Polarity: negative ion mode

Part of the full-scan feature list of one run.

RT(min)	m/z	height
19.06	130.885	4.1e0
19.07	160.894	1.2e1
19.07	164.899	7.1e0
19.08	172.859	4.3e0
19.08	210.949	4.1e0
19.09	145.932	1.6e1
19.09	217.866	1.1e1
19.09	118.936	7.1e0
19.09	172.872	7.1e0
19.10	469.785	9.7e0
19.10	413.771	2.0e0
19.11	387.794	3.0e0
19.12	152.891	7.5e0
19.13	103.924	1.3e1
19.13	105.941	8.1e0
19.13	174.955	5.1e0
19.13	147.890	3.0e0
19.14	101.941	6.1e0
19.14	701.647	2.0e0
19.15	162.983	1.7e1
19.15	145.935	8.4e0
19.15	143.899	5.1e0
19.15	134.986	1.1e1
19.15	112.995	4.1e0
19.16	420.781	4.1e0
19.16	104.929	3.0e0
19.18	183.015	1.2e1
19.18	178.842	3.0e0
19.18	171.880	3.0e0
19.18	525.698	2.0e0
19.18	537.714	2.0e0
19.18	568.696	2.0e0
19.19	206.975	1.9e1
19.20	115.920	8.9e0
19.20	112.985	3.0e0
19.20	389.801	2.0e0
19.20	190.866	6.6e0
19.20	261.873	4.1e0
19.20	264.866	4.1e0
19.20	541.719	3.0e0
19.21	178.976	1.1e1
19.21	105.935	5.1e0
19.21	621.702	2.0e0
19.22	186.872	6.1e0
19.22	130.898	2.0e0
19.23	156.892	1.3e1
19.23	178.980	1.0e1
19.23	146.895	7.0e0
19.24	158.892	6.1e0
19.26	187.852	3.0e0
19.26	496.718	2.0e0
19.27	174.872	1.1e1
19.28	214.832	5.1e0
19.28	157.918	2.0e0
19.29	146.942	1.8e1
19.29	218.869	1.4e1
19.29	132.866	4.1e0
19.29	470.798	3.0e0
19.29	343.820	3.0e0
19.31	102.949	4.0e1
19.31	156.900	7.3e0
19.31	100.935	7.1e0
19.31	152.896	7.1e0
19.31	117.935	9.1e0
19.32	159.897	1.0e1
19.32	172.863	5.1e0
19.32	146.878	3.0e0
19.32	533.726	2.0e0
19.34	162.899	1.3e1
19.34	118.994	9.1e0
19.34	161.890	7.8e0
19.34	264.860	4.1e0
19.35	180.899	4.1e0
19.36	103.920	1.7e1
19.36	190.926	1.8e1
19.36	136.910	4.1e0
19.36	129.879	4.1e0
19.38	118.942	6.4e0
19.39	152.890	5.6e0
19.41	134.867	5.7e0
19.42	162.890	1.3e1
19.42	250.843	4.1e0
19.43	161.895	1.2e1
19.43	469.780	1.1e1
19.44	162.988	1.3e1
